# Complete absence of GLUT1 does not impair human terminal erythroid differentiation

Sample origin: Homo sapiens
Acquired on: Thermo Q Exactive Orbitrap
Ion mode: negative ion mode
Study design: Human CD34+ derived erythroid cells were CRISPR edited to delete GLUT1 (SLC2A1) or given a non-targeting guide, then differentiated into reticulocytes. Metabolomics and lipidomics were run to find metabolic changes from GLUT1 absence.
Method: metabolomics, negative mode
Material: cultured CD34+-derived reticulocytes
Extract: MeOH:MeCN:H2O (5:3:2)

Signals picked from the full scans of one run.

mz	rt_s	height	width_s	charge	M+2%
122.0314	202	9.7e3	32	-	-
79.9558	202	9.4e3	36	-	-
127.0750	202	8.8e3	6	-	-
363.1848	202	8.3e3	3	-	-
175.0421	202	6.5e3	4	-	-
217.8533	202	5.2e3	2	-	-
112.0388	202	7.3e3	6	-	-
227.1283	202	6.7e3	4	-	-
219.0869	202	6.2e3	2	-	-
125.8983	203	1.6e4	5	-	-
470.2606	203	1.2e4	27	-	-
135.9437	203	8.1e3	21	-	-
141.9224	203	6.9e3	4	-	-
139.9975	203	6.7e3	3	-	-
353.3423	203	2.4e4	5	-	-
680.4775	203	1.2e4	27	-	-
243.0870	203	9.1e3	2	-	-
724.5221	203	8.7e3	7	-	-
227.1646	203	7.4e3	3	-	-
842.5462	203	7.0e3	7	-	-
103.0385	204	9.8e3	34	-	-
255.0874	204	8.8e3	3	-	-
369.2581	204	8.0e3	5	-	-
227.0919	204	7.3e3	11	-	-
212.9785	204	5.3e3	3	-	-
166.0134	204	8.2e3	6	-	-
152.0340	204	8.2e3	4	-	-
297.2796	204	7.8e3	2	-	-
259.1184	204	7.0e3	9	-	-
426.1866	204	6.8e3	13	-	-
168.0291	204	6.7e3	2	-	-
110.8975	205	8.0e3	4	-	-
112.9977	205	9.5e3	30	-	-
677.4491	205	8.0e3	5	-	-
475.3900	206	1.2e4	6	-	-
392.3192	206	9.4e3	4	-	-
477.3583	206	1.3e4	2	-	-
687.4744	206	1.1e4	4	-	-
846.5634	206	7.9e3	15	-	-
217.8533	206	6.4e3	3	-	-
